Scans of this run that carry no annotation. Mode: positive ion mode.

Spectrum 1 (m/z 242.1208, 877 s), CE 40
93.0585 [7]
106.0658 [67]
242.1208 [100]

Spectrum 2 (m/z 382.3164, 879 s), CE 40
103.0760 [77]
156.0023 [56]
301.7989 [100]
376.0967 [62]

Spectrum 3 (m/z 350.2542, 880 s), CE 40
105.0737 [68]
133.1044 [60]
135.0840 [13]
171.1203 [100]
218.1579 [18]
263.7454 [14]
350.2545 [39]

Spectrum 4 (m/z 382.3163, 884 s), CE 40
69.8920 [81]
87.0452 [77]
156.9969 [73]
301.8047 [100]
311.9556 [78]

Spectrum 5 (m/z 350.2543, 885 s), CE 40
56.0502 [12]
105.0736 [72]
133.1049 [59]
135.0843 [19]
143.0891 [22]
156.1212 [18]
171.1203 [100]
218.1581 [12]
301.8004 [27]
350.2545 [49]

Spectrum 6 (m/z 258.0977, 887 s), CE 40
58.0660 [4]
93.0579 [10]
106.0657 [44]
258.0965 [100]

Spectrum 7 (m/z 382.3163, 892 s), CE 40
73.0433 [43]
88.0055 [46]
301.7923 [100]
311.0213 [56]
355.0423 [51]

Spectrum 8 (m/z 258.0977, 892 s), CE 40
58.0662 [9]
93.0584 [14]
106.0657 [42]
186.0590 [5]
240.0873 [6]
258.0970 [100]

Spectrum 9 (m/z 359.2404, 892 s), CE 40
80.9477 [8]
232.2340 [8]
301.7823 [14]
301.8225 [10]
359.2402 [100]

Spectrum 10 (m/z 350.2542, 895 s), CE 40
56.0503 [12]
105.0737 [75]
110.8514 [11]
111.9427 [13]
133.1048 [59]
135.0842 [19]
143.0894 [18]
171.1201 [100]
218.1570 [18]
219.7501 [12]
301.8011 [18]
350.2552 [41]

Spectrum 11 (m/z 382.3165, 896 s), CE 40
54.7406 [74]
107.9676 [83]
231.5929 [81]
301.7819 [100]

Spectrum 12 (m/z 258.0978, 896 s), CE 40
93.0582 [14]
106.0658 [51]
126.0147 [4]
186.0582 [9]
258.0971 [100]

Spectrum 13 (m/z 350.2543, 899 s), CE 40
105.0736 [86]
113.0608 [17]
133.1046 [72]
135.0840 [20]
143.0889 [23]
171.1050 [18]
171.1199 [100]
218.1568 [24]
223.1640 [14]
301.7894 [19]
350.2550 [43]

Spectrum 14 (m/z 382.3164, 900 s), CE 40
214.9253 [48]
301.7747 [100]
301.8098 [65]
322.9021 [45]

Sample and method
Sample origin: Homo sapiens
MS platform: Thermo Q Exactive HF hybrid Orbitrap
Sample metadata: strain: A549; material: A549 cells; time: 4 days; treatment: mock infection (DMEM only)
Title: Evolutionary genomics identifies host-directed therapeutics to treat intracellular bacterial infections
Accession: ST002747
